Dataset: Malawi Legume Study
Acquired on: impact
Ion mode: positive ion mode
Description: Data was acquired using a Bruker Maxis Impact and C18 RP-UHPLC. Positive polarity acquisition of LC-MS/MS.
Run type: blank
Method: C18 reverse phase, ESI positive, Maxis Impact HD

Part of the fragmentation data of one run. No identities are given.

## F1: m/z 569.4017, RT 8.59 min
* 81.0317:885
* 87.0419:321
* 117.0906:999
* 175.1335:813
* 186.1252:709
* 215.1400:362
* 267.1737:378
* 273.1975:383
* 291.2184:424
* 302.2044:352

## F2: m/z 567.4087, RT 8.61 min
* 81.0302:964
* 117.0906:999
* 175.1310:836
* 186.1244:880
* 215.1470:374
* 233.1741:383
* 244.1742:343
* 273.1866:555
* 282.2836:383
* 487.3273:361

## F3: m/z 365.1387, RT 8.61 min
* 90.9755:75
* 123.0346:43
* 184.8908:80
* 202.9032:47
* 226.9481:83
* 235.9068:34
* 284.3004:172
* 320.8720:43
* 363.1718:62
* 365.1355:999

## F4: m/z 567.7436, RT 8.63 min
* 81.0297:619
* 117.0917:999
* 175.1310:487
* 186.1241:771
* 215.1467:626
* 247.8278:247
* 271.1505:231
* 313.1994:202
* 331.2167:307
* 429.2765:275

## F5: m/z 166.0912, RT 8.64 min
* 83.0594:46
* 84.0441:44
* 107.0620:70
* 124.0861:999
* 125.0814:152
* 138.0660:34
* 148.0546:32
* 148.0868:145
* 149.0756:38
* 150.0656:40

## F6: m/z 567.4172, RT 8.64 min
* 81.0307:711
* 117.0891:999
* 175.1324:576
* 186.1223:764
* 215.1441:454
* 244.1657:343
* 273.1848:479
* 282.2849:293
* 313.2008:410
* 331.2216:321

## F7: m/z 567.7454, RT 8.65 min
* 81.0308:831
* 117.0900:999
* 157.1020:297
* 175.1317:484
* 186.1230:656
* 215.1478:375
* 233.1769:454
* 244.1667:606
* 267.1780:347
* 447.2900:293

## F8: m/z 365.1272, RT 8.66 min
* 87.0451:345
* 90.9774:629
* 152.0061:419
* 158.9623:925
* 166.0447:481
* 167.1119:419
* 184.8856:999
* 219.0652:395
* 226.9527:814
* 363.1583:382

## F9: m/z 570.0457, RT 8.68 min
* 81.0319:223
* 117.0899:497
* 175.1336:367
* 186.1232:420
* 215.1410:177
* 244.1676:296
* 247.8341:185
* 267.1782:155
* 389.2468:187
* 570.0471:999

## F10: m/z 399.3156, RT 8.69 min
* 101.0741:586
* 114.0532:482
* 133.9747:689
* 184.8888:758
* 189.0127:465
* 190.8970:586
* 352.7939:999
* 397.2581:741
* 397.3022:931
* 397.3307:862

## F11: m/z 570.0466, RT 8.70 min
* 81.0309:961
* 99.0826:780
* 117.0901:999
* 176.1342:533
* 186.1243:809
* 215.1431:733
* 233.1747:533
* 247.8304:628
* 267.1771:951
* 313.2095:609

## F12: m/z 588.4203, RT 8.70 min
* 110.0684:338
* 117.0922:999
* 184.8867:578
* 226.9539:718
* 389.9051:297
* 412.7251:314
* 510.1423:314
* 543.9064:305
* 553.2812:314
* 585.4547:388

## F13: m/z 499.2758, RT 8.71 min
* 87.0477:66
* 158.9620:51
* 175.1284:52
* 184.8886:57
* 192.0258:52
* 226.9492:88
* 302.8266:74
* 496.3200:53
* 497.3863:64
* 499.2743:999

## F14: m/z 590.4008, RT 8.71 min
* 81.0332:101
* 185.8867:103
* 244.1650:114
* 284.8120:119
* 400.2545:114
* 554.3871:137
* 587.4259:112
* 587.5476:459
* 588.5526:181
* 590.3994:999

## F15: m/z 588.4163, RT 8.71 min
* 81.0314:838
* 184.8843:693
* 215.1470:757
* 255.1285:725
* 421.7885:854
* 532.9222:709
* 565.1680:919
* 585.4333:805
* 585.4921:741
* 586.0389:999

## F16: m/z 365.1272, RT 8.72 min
* 90.9732:254
* 113.0586:225
* 158.9637:999
* 184.8936:179
* 186.8909:225
* 226.9540:341
* 237.1239:167
* 252.8864:196
* 253.9279:208
* 327.0498:243

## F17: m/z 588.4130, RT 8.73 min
* 117.0915:999
* 175.1297:273
* 215.1426:677
* 226.9533:298
* 233.1760:360
* 248.1606:261
* 306.2167:279
* 583.0747:316
* 585.4639:341
* 585.5007:261

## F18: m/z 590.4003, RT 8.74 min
* 81.0301:52
* 117.0888:81
* 175.1331:40
* 186.1251:66
* 215.1448:87
* 244.1647:45
* 247.8297:55
* 273.1877:63
* 587.5556:37
* 590.4024:999

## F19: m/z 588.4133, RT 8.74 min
* 81.0315:688
* 117.0897:999
* 175.1367:575
* 186.1228:899
* 215.1440:467
* 233.1767:337
* 244.1698:558
* 273.1847:272
* 305.8676:281
* 585.4769:432

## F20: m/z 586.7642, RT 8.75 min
* 81.0312:817
* 117.0909:999
* 175.1363:357
* 186.1215:947
* 197.1197:349
* 215.1461:579
* 233.1752:721
* 273.1943:270
* 409.7697:278
* 583.3879:369

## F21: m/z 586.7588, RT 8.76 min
* 81.0311:644
* 115.0742:247
* 117.0916:999
* 175.1320:432
* 186.1255:588
* 215.1460:388
* 233.1754:294
* 244.1622:289
* 247.8323:421
* 267.1757:280

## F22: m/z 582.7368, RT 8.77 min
* 81.0312:456
* 117.0910:999
* 175.1341:502
* 186.1225:436
* 215.1449:312
* 233.1766:244
* 244.1664:233
* 273.1820:213
* 291.2257:255
* 580.4028:249

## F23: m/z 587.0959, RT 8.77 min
* 81.0304:336
* 117.0905:999
* 175.1333:445
* 186.1233:625
* 215.1448:341
* 233.1716:419
* 244.1647:371
* 267.1760:182
* 273.1885:542
* 302.2056:282

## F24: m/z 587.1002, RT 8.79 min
* 81.0306:525
* 117.0916:999
* 157.1080:233
* 175.1313:636
* 186.1261:643
* 215.1465:617
* 233.1779:534
* 244.1631:298
* 247.8347:233
* 313.2003:252

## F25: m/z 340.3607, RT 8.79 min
* 116.1096:77
* 123.0430:69
* 163.0528:69
* 209.0775:110
* 288.7819:104
* 297.1037:74
* 338.1078:414
* 338.2148:121
* 338.3357:121
* 340.3593:999

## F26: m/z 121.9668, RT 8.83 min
* 116.9809:190
* 121.9656:999

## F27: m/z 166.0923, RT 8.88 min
* 83.0599:68
* 84.0447:83
* 107.0619:87
* 124.0864:999
* 125.0877:93
* 126.0582:43
* 149.0909:30
* 150.0635:35
* 150.9928:38

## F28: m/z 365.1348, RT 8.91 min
* 90.9782:127
* 128.8465:38
* 132.9812:32
* 158.9746:55
* 170.0366:31
* 226.9544:62
* 251.1019:32
* 294.9380:39
* 303.1613:37
* 365.1362:999

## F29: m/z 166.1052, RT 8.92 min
* 81.0408:30
* 107.0633:48
* 124.0864:999
* 125.0761:40
* 148.0883:106
* 149.0878:36
* 150.0674:35
* 151.0127:36

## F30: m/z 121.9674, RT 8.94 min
* 121.0900:88
* 121.9334:69
* 121.9650:999
* 122.0967:983

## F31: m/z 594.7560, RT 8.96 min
* 115.0735:204
* 117.0911:999
* 146.1124:247
* 175.1341:725
* 186.1260:384
* 215.1467:207
* 226.9489:194
* 233.1744:224
* 263.9539:200
* 591.3953:227

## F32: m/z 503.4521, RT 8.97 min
* 163.0735:73
* 168.0385:138
* 184.8955:148
* 233.0291:103
* 252.8793:88
* 388.8402:86
* 501.2698:136
* 501.3313:123
* 501.3935:269
* 503.4564:999

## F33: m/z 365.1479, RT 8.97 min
* 80.9477:751
* 90.9761:444
* 134.0242:265
* 151.0125:239
* 158.9642:435
* 184.8906:794
* 226.9508:999
* 245.0123:231
* 263.1156:214
* 363.2442:299

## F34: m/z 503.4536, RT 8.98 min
* 184.8878:68
* 320.8612:39
* 321.8700:39
* 337.1124:51
* 437.2445:45
* 457.2946:55
* 501.3040:43
* 501.3797:75
* 501.4220:41
* 503.4543:999

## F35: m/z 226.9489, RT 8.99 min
* 90.9759:999
* 124.0870:49
* 158.9427:31
* 158.9660:247
* 159.9697:73
* 160.0756:37
* 168.0403:69
* 176.9738:39
* 185.1003:61
* 186.1115:45

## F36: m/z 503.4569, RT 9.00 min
* 173.0675:82
* 184.8892:346
* 191.1487:92
* 252.8786:176
* 339.1638:88
* 388.8468:88
* 406.1439:69
* 457.2977:113
* 501.3960:151
* 503.4556:999

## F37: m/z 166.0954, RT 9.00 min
* 107.0648:32
* 124.0867:760
* 125.0745:99
* 148.0892:57
* 166.0976:999

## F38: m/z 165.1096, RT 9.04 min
* 84.0448:50
* 107.0612:88
* 110.0798:33
* 122.0715:39
* 123.0579:52
* 124.0879:999
* 125.0884:100
* 126.1003:41
* 141.0624:41
* 148.0869:227

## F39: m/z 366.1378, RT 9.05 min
* 87.9758:114
* 136.0761:136
* 137.0642:97
* 181.0796:106
* 184.8863:440
* 189.0664:145
* 191.1423:97
* 324.3294:114
* 364.1852:158
* 366.1385:999

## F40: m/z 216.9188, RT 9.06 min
* 80.9463:999
* 82.9426:318
* 90.9769:764
* 121.0885:247
* 123.0824:282
* 132.0470:388
* 161.1071:341
* 171.0895:212
* 172.1016:282
* 174.9877:306

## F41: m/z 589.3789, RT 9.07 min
* 87.0432:323
* 244.1768:72
* 263.9562:59
* 284.8159:61
* 320.8680:58
* 587.4163:59
* 587.4578:58
* 587.5467:531
* 587.7386:150
* 589.3856:999

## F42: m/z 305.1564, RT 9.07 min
* 168.0358:97
* 169.0366:97
* 170.0294:132
* 170.8164:74
* 190.0142:88
* 212.2394:63
* 219.1213:74
* 249.1073:114
* 303.1647:88
* 305.1569:999

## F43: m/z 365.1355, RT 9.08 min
* 90.9776:36
* 95.0501:25
* 158.9630:30
* 184.8885:63
* 197.0332:23
* 226.9505:106
* 252.8783:34
* 333.1382:27
* 363.1786:49
* 365.1356:999

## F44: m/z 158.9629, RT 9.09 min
* 90.9763:999
* 91.9781:83
* 102.1287:43
* 141.0262:63
* 142.0867:53

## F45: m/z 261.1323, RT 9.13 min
* 80.9473:68
* 90.9776:70
* 126.0233:58
* 138.1070:109
* 148.0085:51
* 221.1004:53
* 244.1183:56
* 252.2789:87
* 259.1583:77
* 261.1316:999

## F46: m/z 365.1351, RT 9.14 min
* 90.9765:117
* 158.9655:62
* 180.9314:27
* 184.8886:61
* 226.9513:139
* 238.1078:26
* 252.8757:54
* 293.1267:30
* 363.2220:34
* 365.1363:999

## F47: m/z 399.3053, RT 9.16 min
* 83.0829:37
* 137.0570:34
* 190.9068:37
* 226.9487:32
* 232.0646:34
* 235.0191:30
* 284.8170:36
* 397.1933:43
* 397.2861:116
* 399.3077:999

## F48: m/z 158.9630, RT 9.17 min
* 90.9507:57
* 90.9765:999
* 123.1197:43
* 140.0429:57

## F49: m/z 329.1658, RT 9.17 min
* 90.9797:939
* 149.0568:999
* 158.9644:619
* 163.9015:579
* 165.1153:759
* 180.9150:719
* 183.0583:599
* 253.2635:559
* 286.0285:619
* 327.1730:979

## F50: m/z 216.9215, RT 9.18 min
* 80.9483:999
* 82.9445:151
* 90.9774:375
* 107.0612:184
* 142.0708:138
* 148.9698:158
* 172.0857:223
* 176.0951:131
* 177.1101:467
* 202.1234:164

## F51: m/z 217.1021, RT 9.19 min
* 80.9484:999
* 82.9409:142
* 90.9775:297
* 110.0554:182
* 158.0717:121
* 170.9716:115
* 172.1293:115
* 176.1167:216

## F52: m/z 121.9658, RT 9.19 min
* 83.0624:89
* 95.0627:65
* 103.9540:62
* 108.9581:46
* 121.9662:999

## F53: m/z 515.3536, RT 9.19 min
* 133.0668:111
* 158.9632:95
* 170.0365:141
* 243.9458:95
* 251.1404:101
* 331.9415:114
* 512.5080:215
* 513.3335:120
* 513.3804:409
* 515.3581:999

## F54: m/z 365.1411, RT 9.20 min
* 80.9483:315
* 90.9755:668
* 136.1075:292
* 152.0836:315
* 158.9620:330
* 159.9673:338
* 184.8916:415
* 226.9511:999
* 252.8715:300
* 320.8604:269

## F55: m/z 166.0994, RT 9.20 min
* 81.0427:55
* 84.0458:39
* 110.0587:20
* 123.0826:25
* 124.0867:559
* 125.0698:150
* 125.0875:118
* 126.0707:46
* 148.0868:73
* 166.0973:999

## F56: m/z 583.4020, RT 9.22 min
* 99.0861:447
* 169.0398:529
* 195.9724:423
* 215.1477:800
* 226.9624:741
* 235.9713:517
* 295.8911:705
* 317.8770:470
* 535.8990:435
* 581.4111:999

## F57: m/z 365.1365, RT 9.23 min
* 90.9757:44
* 158.9625:72
* 184.8885:28
* 226.9516:153
* 252.8808:21
* 270.8847:24
* 315.3106:23
* 363.1737:33
* 363.3059:28
* 365.1370:999

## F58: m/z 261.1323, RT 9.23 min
* 90.9771:222
* 126.0303:68
* 147.9190:54
* 162.1059:117
* 163.1374:68
* 175.0476:49
* 176.1313:58
* 203.0332:73
* 226.1075:51
* 261.1296:999

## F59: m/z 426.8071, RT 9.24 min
* 90.9765:999
* 121.0661:172
* 158.9602:187
* 169.0434:161
* 184.8869:213
* 226.9488:208
* 234.0208:187
* 281.1524:187
* 351.3614:239
* 425.2641:161

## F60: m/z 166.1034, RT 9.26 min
* 83.0606:59
* 84.0447:46
* 124.0865:999
* 125.0740:69
* 125.0889:136
* 148.0865:74

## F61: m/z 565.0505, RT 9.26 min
* 90.9763:672
* 115.0755:390
* 158.9634:408
* 226.9505:741
* 282.2802:452
* 362.9270:415
* 562.3235:515
* 562.3651:528
* 563.3785:973
* 565.0493:999

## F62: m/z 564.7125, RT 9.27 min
* 90.9753:623
* 158.9646:432
* 226.9483:500
* 281.2947:194
* 310.3087:328
* 322.2303:227
* 561.3269:802
* 561.3784:373
* 562.3277:395
* 564.7159:999

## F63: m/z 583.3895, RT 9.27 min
* 80.9478:127
* 90.9801:254
* 131.0740:127
* 184.8830:106
* 195.9759:163
* 215.1497:124
* 311.0801:142
* 337.0932:142
* 494.8910:103
* 583.3925:999

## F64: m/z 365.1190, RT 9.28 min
* 90.9759:999
* 133.0994:312
* 158.9639:437
* 184.8845:250
* 226.9469:526
* 251.1342:223
* 253.0980:241
* 301.1078:250
* 363.1468:366
* 363.1770:294

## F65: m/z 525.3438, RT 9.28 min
* 107.0487:443
* 133.0866:454
* 143.0680:409
* 158.9702:602
* 184.8878:386
* 226.9484:999
* 235.9634:523
* 263.9693:681
* 302.7115:454
* 331.9449:488

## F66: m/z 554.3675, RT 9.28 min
* 87.0439:146
* 117.0973:111
* 203.1293:106
* 213.9828:101
* 216.9210:106
* 219.1274:117
* 244.1607:103
* 551.3638:138
* 551.6361:127
* 554.3754:999

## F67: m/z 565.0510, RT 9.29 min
* 90.9783:194
* 310.3118:331
* 337.1060:241
* 362.8781:196
* 362.9189:199
* 561.3292:231
* 562.3433:311
* 563.3437:211
* 563.3742:266
* 565.0510:999

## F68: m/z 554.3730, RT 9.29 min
* 87.0432:124
* 90.9775:150
* 117.0869:130
* 122.8855:180
* 133.0856:134
* 337.1023:160
* 389.9617:154
* 543.3845:130
* 551.4374:127
* 554.3682:999

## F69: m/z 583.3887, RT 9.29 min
* 151.9784:57
* 195.9700:97
* 233.0095:62
* 254.0472:57
* 263.9598:55
* 297.2670:55
* 301.2029:57
* 467.9175:80
* 580.8965:71
* 583.3881:999

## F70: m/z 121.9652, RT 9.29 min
* 80.9422:46
* 82.0648:92
* 121.9646:999

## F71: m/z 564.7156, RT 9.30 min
* 90.9774:144
* 99.0821:109
* 158.9655:153
* 226.9501:339
* 282.2773:129
* 561.2667:127
* 561.3199:434
* 561.3877:180
* 562.3220:423
* 564.7186:999

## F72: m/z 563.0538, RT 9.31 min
* 158.9673:124
* 206.1394:121
* 226.9512:245
* 282.2801:379
* 310.3091:203
* 559.5172:159
* 560.3829:134
* 560.4685:117
* 560.5195:191
* 561.3207:999

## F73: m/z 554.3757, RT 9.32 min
* 80.9489:68
* 87.0412:78
* 90.9739:88
* 117.0893:73
* 190.0226:99
* 244.1609:65
* 352.8982:63
* 535.8710:86
* 551.6411:83
* 554.3748:999

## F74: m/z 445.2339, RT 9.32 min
* 87.9764:64
* 123.0436:62
* 295.8752:71
* 331.9419:65
* 397.2812:64
* 399.2351:80
* 404.9692:65
* 443.2296:75
* 443.3337:999
* 445.2345:944

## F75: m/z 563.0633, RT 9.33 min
* 81.0297:192
* 90.9767:111
* 206.1472:113
* 215.1655:143
* 226.9515:265
* 282.2757:123
* 559.5073:181
* 560.3936:145
* 560.5212:206
* 561.3263:999

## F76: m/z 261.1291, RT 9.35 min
* 90.9753:149
* 91.9775:31
* 124.0881:46
* 126.0253:134
* 149.0506:46
* 158.9641:126
* 180.0576:32
* 220.1533:37
* 220.8615:31
* 261.1298:999

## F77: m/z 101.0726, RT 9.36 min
* 83.0801:17
* 101.0707:999

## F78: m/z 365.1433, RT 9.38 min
* 90.9752:821
* 146.1029:148
* 151.1111:252
* 158.9612:223
* 162.9984:242
* 201.0412:158
* 226.9536:999
* 237.1050:163
* 266.1747:153
* 363.1801:163

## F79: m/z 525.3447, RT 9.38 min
* 89.0610:114
* 115.0714:84
* 184.8901:91
* 190.9007:164
* 191.0146:76
* 198.0810:76
* 481.9262:76
* 523.2813:93
* 523.5676:86
* 525.3518:999

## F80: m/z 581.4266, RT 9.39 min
* 87.0437:999
* 99.0817:794
* 117.0877:858
* 175.1318:743
* 186.1069:538
* 186.1229:627
* 195.9727:807
* 242.2976:563
* 540.8967:589
* 579.3116:768

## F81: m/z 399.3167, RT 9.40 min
* 90.9759:947
* 162.9988:727
* 185.8899:454
* 195.9764:402
* 197.1012:389
* 233.0274:830
* 276.0401:402
* 311.3020:428
* 397.3007:999
* 397.4035:610

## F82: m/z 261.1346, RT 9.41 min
* 90.9763:999
* 124.0469:599
* 126.0281:854
* 165.0948:418
* 173.9948:563
* 187.1095:490
* 194.0711:400
* 198.1118:382
* 201.0777:509
* 243.1347:436

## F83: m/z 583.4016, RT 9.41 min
* 81.0308:494
* 88.0536:449
* 101.0983:629
* 200.1261:517
* 234.0323:494
* 235.1614:572
* 263.9606:999
* 429.2831:505
* 580.3984:460
* 581.3624:629

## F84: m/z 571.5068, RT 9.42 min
* 87.9765:157
* 170.0298:143
* 190.0116:170
* 200.9554:164
* 217.1065:188
* 235.1597:174
* 568.4132:266
* 569.3080:215
* 569.4106:153
* 571.5032:999

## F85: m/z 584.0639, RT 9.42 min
* 147.0142:243
* 177.0453:221
* 195.9743:252
* 235.9643:194
* 337.1085:362
* 494.9016:199
* 573.4360:230
* 582.2809:203
* 582.3835:901
* 584.0719:999

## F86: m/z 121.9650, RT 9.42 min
* 81.0434:67
* 107.0600:70
* 121.9655:999

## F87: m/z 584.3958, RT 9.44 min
* 81.0315:132
* 177.1228:84
* 195.9674:129
* 235.9592:97
* 253.9251:90
* 263.9596:96
* 331.9441:136
* 582.3786:458
* 582.8746:211
* 584.3972:999

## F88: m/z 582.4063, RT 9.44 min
* 140.0752:419
* 213.9825:451
* 226.9520:999
* 244.1666:494
* 282.2777:795
* 323.2103:473
* 399.9322:580
* 417.2522:462
* 443.1495:451
* 446.9763:419

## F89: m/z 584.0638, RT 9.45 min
* 99.0810:109
* 157.1223:134
* 195.9772:86
* 206.1405:64
* 235.1594:76
* 321.9160:70
* 449.3024:73
* 581.5583:70
* 582.3679:359
* 584.0642:999

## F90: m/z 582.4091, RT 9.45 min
* 81.0313:836
* 117.0897:999
* 157.1205:755
* 177.1146:441
* 226.9512:441
* 235.9630:441
* 263.9543:546
* 297.2888:441
* 389.2715:465
* 580.3842:604

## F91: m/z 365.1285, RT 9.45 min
* 90.9772:999
* 101.0675:117
* 158.9662:716
* 161.9992:117
* 186.8999:117
* 226.9536:918
* 243.0925:117
* 298.9311:126
* 326.8742:135
* 363.1676:121

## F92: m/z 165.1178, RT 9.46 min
* 84.0435:40
* 124.0873:999
* 125.0791:86
* 148.0882:75
* 149.0674:64

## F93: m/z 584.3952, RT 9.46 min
* 81.0298:79
* 157.1258:96
* 177.1167:90
* 264.1855:87
* 494.8868:85
* 581.2571:73
* 581.4040:82
* 582.3655:219
* 582.8726:142
* 584.3961:999

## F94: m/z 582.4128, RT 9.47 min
* 87.0439:624
* 157.1252:888
* 177.1219:874
* 186.1297:805
* 190.0192:610
* 215.1629:749
* 228.9576:527
* 235.1615:999
* 322.2232:541
* 536.8661:777

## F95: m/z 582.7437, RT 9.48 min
* 81.0315:611
* 157.1225:371
* 206.1378:999
* 215.1576:371
* 226.9538:462
* 264.1717:462
* 293.2136:446
* 321.9212:446
* 322.2209:396
* 399.9273:594

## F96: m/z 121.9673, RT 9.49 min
* 82.0621:122
* 94.0694:48
* 106.0630:72
* 121.9662:999

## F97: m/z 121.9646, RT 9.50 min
* 81.9573:115
* 82.0657:64
* 121.9658:999

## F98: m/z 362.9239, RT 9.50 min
* 90.9766:511
* 158.9635:596
* 163.1159:117
* 170.0288:111
* 226.9527:999
* 228.1169:111
* 231.9439:111
* 279.1219:108
* 361.1464:301
* 361.2526:165

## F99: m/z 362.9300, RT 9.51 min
* 90.9766:999
* 158.9664:654
* 160.9587:96
* 195.1323:96
* 226.9525:905
* 294.9362:88
* 324.3557:99
* 361.1393:85
* 361.1788:105
* 361.2364:111

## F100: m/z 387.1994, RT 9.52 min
* 123.0409:135
* 168.0441:105
* 259.0120:69
* 307.7533:61
* 335.2199:81
* 341.1936:91
* 385.1903:147
* 385.2520:246
* 385.2942:214
* 387.2005:999
